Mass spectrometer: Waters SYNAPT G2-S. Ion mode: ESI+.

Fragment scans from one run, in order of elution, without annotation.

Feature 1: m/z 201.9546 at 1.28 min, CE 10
above 25% of base peak	86.1015 176.9203 154.1111 182.9806 140.9236 195.9772

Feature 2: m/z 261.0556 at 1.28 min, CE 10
above 25% of base peak	149.9956 229.0311 115.9527 227.9369 202.8739
5-25%	73.0022 144.0317

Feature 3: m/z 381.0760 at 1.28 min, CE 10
above 25% of base peak	282.9269 268.2064 323.9050 310.9663 173.8818 84.0245 98.9730 104.8939 241.1290 190.2079 233.8739 297.1888 76.9004 127.1649 253.9671

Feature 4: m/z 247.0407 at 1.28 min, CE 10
above 25% of base peak	194.9916 70.0653 229.0325 232.1133 116.9622 226.9695

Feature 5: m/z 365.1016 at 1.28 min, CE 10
above 25% of base peak	365.1031 249.8893 124.9873 259.7858 206.0569
5-25%	127.8275 206.0841 84.0909 92.1214 229.1853 237.9096 271.0496

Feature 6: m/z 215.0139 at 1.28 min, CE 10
above 25% of base peak	112.9682 154.0162 85.9614 86.0829 138.9666

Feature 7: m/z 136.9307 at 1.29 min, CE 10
above 25% of base peak	108.7901 117.3596 119.9688 132.1136 73.2414 100.5353

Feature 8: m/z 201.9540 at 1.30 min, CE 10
above 25% of base peak	76.9047 70.9058 143.9727 183.9454 75.0434 134.9995 144.8644

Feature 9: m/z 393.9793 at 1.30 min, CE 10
above 25% of base peak	201.9563 211.9003 335.8502 155.9465 131.9493 313.8541 252.8156 277.8806 213.9885 156.0093 242.7266 131.1458 132.0835 153.9719 247.0597 259.0058 272.2347 327.3761

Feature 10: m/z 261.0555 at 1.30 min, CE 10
above 25% of base peak	68.9977 201.0320 54.0725 59.9415 125.1105

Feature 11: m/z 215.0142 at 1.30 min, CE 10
above 25% of base peak	94.9583 136.9310 129.9678 173.9599 117.9711 109.8611

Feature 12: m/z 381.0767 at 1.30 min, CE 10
above 25% of base peak	151.9049 310.1562 263.9226 201.9512 145.0868 246.8543 364.9263 200.9741 252.8330 295.8873 111.8599 243.8520 247.8400 299.8534 352.7157

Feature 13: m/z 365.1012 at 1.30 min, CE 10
above 25% of base peak	365.1008 203.0488 155.9502 152.0574 226.0003 234.8709 169.9642 277.9616 136.9283 116.9945
5-25%	236.9616 87.9204 309.2888 160.9308 201.9686 67.0025 68.9285 109.0471

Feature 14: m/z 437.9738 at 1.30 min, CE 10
above 25% of base peak	201.9536 329.9617 139.9637 131.9507 156.9571 98.9406 113.9517 198.0048 184.9489 155.9475 318.7766 393.9756
5-25%	223.9719 97.9547 332.3787 145.9673 420.9858 375.9664

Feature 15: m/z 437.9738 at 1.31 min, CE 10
above 25% of base peak	201.9544 404.9983 114.9447 145.9669 245.9563 129.9702 129.0039 143.9862 394.9815 101.9766 401.9467 128.0016 161.9527 200.9789 272.9128 246.9532 219.9655 270.9819

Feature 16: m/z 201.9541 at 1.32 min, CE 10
above 25% of base peak	52.9805 160.9281 129.0337 178.0592

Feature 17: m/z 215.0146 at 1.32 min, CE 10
above 25% of base peak	210.8774 102.0234 113.0182 139.8184 155.9246 68.0441

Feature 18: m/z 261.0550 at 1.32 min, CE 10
above 25% of base peak	220.9225 245.8609 86.9781 245.7738 156.1840

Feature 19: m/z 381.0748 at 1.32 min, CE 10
above 25% of base peak	188.9662 242.1425 197.9306 266.3253 151.9087 260.9278 381.0773
5-25%	237.9415 205.9837 218.7758 115.9669 141.8773 154.8948 211.9894 112.1256 212.0996 73.8947 171.7988

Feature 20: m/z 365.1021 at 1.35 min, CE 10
above 25% of base peak	185.0407 267.8784 327.8955 140.9601 204.0529 153.0618 203.0461 153.0535
5-25%	72.0493 193.9875 96.0484 70.0259

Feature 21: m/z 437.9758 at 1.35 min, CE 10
above 25% of base peak	269.9904 251.9820 393.9813 257.9772 114.9468 335.8061 130.9785 141.9633 101.9765 242.9902 297.1708 131.9492 262.9887 402.9589 55.9334 111.9709 70.9580 160.9946

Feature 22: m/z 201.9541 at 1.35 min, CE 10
above 25% of base peak	140.9626 185.1063 163.9052 65.9102 84.9576 77.0413 81.8838 113.1367 115.9186 139.8942 146.1045

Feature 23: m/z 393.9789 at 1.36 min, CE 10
above 25% of base peak	201.9532 145.9654 380.8342 183.9371 210.8758 129.9720 131.9495 160.8883 202.9559 111.9612 139.9549 87.9599 247.0301
5-25%	291.8613 223.9719 65.9459 65.9805 360.1775

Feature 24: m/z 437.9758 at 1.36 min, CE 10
above 25% of base peak	201.9543 291.8273 252.8578 173.9586 391.0132 347.9706 98.9754 184.0013 223.9819 180.0009 155.9502 182.9756 210.0054
5-25%	350.0255 145.9641 420.9732 115.0063 143.9838

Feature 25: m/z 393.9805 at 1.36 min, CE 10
above 25% of base peak	131.9491 329.9627 203.9636 361.9701 170.8676 129.9712 303.9886 173.9613 302.7458 169.9992 288.1159 114.9478 329.9140 155.9541 221.9265 167.9812 76.9825 112.9996

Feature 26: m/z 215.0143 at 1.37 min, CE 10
above 25% of base peak	177.9743 129.8750 215.0172 89.9852 166.9467

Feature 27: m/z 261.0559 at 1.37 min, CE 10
above 25% of base peak	261.0552 229.0309 220.8577 196.8929
5-25%	76.0580 167.9032 189.2009 64.9399 76.0299 151.9052

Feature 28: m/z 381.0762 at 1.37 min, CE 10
above 25% of base peak	381.0734
5-25%	139.9678 190.9913 256.9641 211.9810 202.9526 283.2146 320.2054 248.8284

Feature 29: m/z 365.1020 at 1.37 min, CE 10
above 25% of base peak	209.9199 152.0547 238.9304 185.0350 203.0520 295.8579 266.9162 115.9787 189.8520

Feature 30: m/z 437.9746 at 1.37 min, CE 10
above 25% of base peak	114.9489 225.9977 347.9798 420.9673 301.9717 201.9520 101.9763 366.8202 215.0006 393.9797 285.9759 215.0070 145.9623 213.9890 305.9957 335.9818 394.9792 437.9788

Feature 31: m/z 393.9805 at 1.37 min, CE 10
above 25% of base peak	235.1581 310.7762 101.9768 138.1465 388.3813 272.9092 393.9747 87.9602 193.8889 203.9720 116.9489 367.8158 228.9518 202.9618 213.9909 88.0183 135.0280 201.9541

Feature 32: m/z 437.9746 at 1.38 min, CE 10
above 25% of base peak	201.9560 393.9833 334.9901 183.9435 129.9990 199.0019 140.9599 242.9931 113.9692 347.9724 139.9628
5-25%	129.9687 114.9460 131.9809 272.9852 71.9911 217.9859 158.9713

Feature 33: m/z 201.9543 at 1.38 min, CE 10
above 25% of base peak	161.9778 114.9572 56.0738 173.7954 94.8867

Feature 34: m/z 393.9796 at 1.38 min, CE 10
above 25% of base peak	201.9653 157.1962 272.1417 320.0557 149.0513 307.8613 142.8666 393.9804 232.8623 233.8913 244.1490 324.9129
5-25%	61.0594 63.0845 74.0877 168.1320 335.9935 74.0056

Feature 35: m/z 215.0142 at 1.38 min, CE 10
above 25% of base peak	109.0246 72.9480 138.8223 129.9787 118.9203 202.0238

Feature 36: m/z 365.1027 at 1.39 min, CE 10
above 25% of base peak	365.1049 203.0495 117.9712 252.2967
5-25%	341.9733 192.0099 223.9180

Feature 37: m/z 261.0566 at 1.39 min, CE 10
above 25% of base peak	177.9171 202.0398 83.0907 181.8849 151.9180

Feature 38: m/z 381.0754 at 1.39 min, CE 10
above 25% of base peak	204.9643 187.9461 237.9411 195.9320 215.9726 109.0414 270.9191 265.8913 147.9252 161.1004 352.7306 67.0343 64.9872 87.9652 75.8880 109.0471 279.8174 304.7532

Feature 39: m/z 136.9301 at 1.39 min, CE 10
above 25% of base peak	91.0519 66.8952 82.9910 66.9721 108.8430

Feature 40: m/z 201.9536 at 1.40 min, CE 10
above 25% of base peak	143.9745 122.9511 114.9587 124.9895 158.8472 137.1794
5-25%	114.8884 125.0962 144.8687 194.9449

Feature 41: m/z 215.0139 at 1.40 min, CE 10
above 25% of base peak	156.9563 136.9335 215.0142 211.9067 173.0023 72.9735

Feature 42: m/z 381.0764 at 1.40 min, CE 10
above 25% of base peak	210.8359 274.9854 381.0773 144.9564 333.3861 231.1537

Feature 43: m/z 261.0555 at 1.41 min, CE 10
above 25% of base peak	198.9761 102.9389 248.8870 243.0433 250.9746 197.9760 156.9675

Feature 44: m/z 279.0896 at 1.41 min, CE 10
above 25% of base peak	201.0421 201.0516 202.9120 279.0898 173.0497 156.9147 200.8348 117.8739

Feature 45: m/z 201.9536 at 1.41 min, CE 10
above 25% of base peak	126.9672 170.1095 81.9491 162.8760

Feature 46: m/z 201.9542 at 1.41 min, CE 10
above 25% of base peak	116.0676 185.9992 139.9638 140.9520

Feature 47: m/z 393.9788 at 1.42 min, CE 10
above 25% of base peak	201.9523 178.9415 181.9503 201.9567 293.7591 117.9689 303.9829 226.2705 375.9729 59.0118 80.0977 160.1251 289.9515

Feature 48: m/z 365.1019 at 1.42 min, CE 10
above 25% of base peak	365.1000 272.8619 277.0077 359.2074 306.8474 297.1216 118.8626 162.8151 139.8709 291.8264

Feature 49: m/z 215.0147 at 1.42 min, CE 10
above 25% of base peak	128.9036 64.9311 112.0514 136.9234

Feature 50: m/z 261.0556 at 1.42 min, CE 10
above 25% of base peak	148.0057 249.8831 116.9633 114.9478 229.0238

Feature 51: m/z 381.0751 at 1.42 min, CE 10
above 25% of base peak	136.0604 343.9342 184.9789 381.0715 209.9951 244.2030 302.8714 52.9948 56.9956 154.8676 197.1937 219.9039

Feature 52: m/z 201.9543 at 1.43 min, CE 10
above 25% of base peak	142.9466 174.9873 83.9294 172.8888 88.8620

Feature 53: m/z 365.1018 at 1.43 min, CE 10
above 25% of base peak	205.9601 365.0975 272.7729 152.9422 249.7481 152.0501
5-25%	277.9178 85.9537 90.0309 114.0252 285.7247

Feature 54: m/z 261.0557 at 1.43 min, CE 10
above 25% of base peak	261.0555 229.0272 51.0535 148.1351 185.8143 198.9807 247.9742 101.0663

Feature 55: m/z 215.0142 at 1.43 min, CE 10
above 25% of base peak	199.1704 106.8778 117.9608 172.0177 189.8314 104.0206

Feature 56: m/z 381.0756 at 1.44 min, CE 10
above 25% of base peak	212.9651 131.9470 185.9962 327.3519 107.0895 207.9487 248.8810 111.0059 162.0896 236.2702 320.1806 113.9366 121.0676

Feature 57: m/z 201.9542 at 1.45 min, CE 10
above 25% of base peak	182.2008 78.9230 116.9480 107.0767 178.9702

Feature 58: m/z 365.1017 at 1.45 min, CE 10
above 25% of base peak	365.1041 203.0533 224.9085 111.8902 288.2750 348.9313 337.3216 182.0091
5-25%	277.7211 82.9913 98.9754 181.9372 108.9524 305.0183 362.4039

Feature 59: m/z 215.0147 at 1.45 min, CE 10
above 25% of base peak	67.9237 186.9203 84.0557 65.9121 77.1066 172.9781 180.1300

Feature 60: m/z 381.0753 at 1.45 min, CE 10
above 25% of base peak	110.9737 295.1873 186.9732 202.9594 234.9881 228.9775 96.0891 58.9851 74.0657 114.9466 145.1789

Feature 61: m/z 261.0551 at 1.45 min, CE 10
above 25% of base peak	154.9405 82.8955 185.1710 190.8217 195.8334
5-25%	138.0354

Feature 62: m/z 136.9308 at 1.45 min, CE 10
above 25% of base peak	118.9893 72.9518 97.0684 122.1255

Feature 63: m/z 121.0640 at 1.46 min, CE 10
above 25% of base peak	60.8695 121.0661 60.9883 75.6008 103.6219 64.2743
5-25%	52.2545 70.8329

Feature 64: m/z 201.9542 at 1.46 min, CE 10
above 25% of base peak	99.0453 161.9750 183.8151 135.0428

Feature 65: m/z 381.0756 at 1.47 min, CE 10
above 25% of base peak	266.8873 282.9505 255.9526 136.0604 381.0750 235.8682 70.0845 307.8280 98.9663 149.0675 112.8672 236.2702

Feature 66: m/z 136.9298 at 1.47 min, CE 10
above 25% of base peak	96.9607 124.8917 86.9675 122.1170

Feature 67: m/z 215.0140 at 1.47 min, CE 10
above 25% of base peak	118.9197 94.9174 173.8685 77.5457 156.5215

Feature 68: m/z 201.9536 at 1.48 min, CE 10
above 25% of base peak	187.4954 86.1809 60.8519 63.2278 63.4213 120.7399 76.5090

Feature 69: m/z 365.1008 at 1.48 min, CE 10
above 25% of base peak	365.1022 152.0535
5-25%	68.9958 185.0466 172.9752 325.9258 244.9687 329.9973 362.8450 261.9609 289.8362 260.9910 98.0644 124.9920 323.8486 264.7059

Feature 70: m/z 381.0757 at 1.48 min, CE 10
above 25% of base peak	134.8929 125.9516 353.0240 184.8864 359.4356 72.0400 161.9124 235.9228 320.0385

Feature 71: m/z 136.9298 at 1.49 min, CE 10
above 25% of base peak	115.0242 96.9603 78.7125

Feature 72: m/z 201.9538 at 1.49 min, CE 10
above 25% of base peak	145.8959 156.8949 83.4077 162.3117 54.7415 121.1746

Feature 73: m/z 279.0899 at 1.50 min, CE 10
above 25% of base peak	201.0439 279.0884 224.0093 140.9952 135.9533
5-25%	195.8763 202.0014 213.8875 176.8046

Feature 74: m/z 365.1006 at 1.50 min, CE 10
above 25% of base peak	203.0544 90.1018 255.9039 365.1015
5-25%	71.8852 247.7472 138.9536
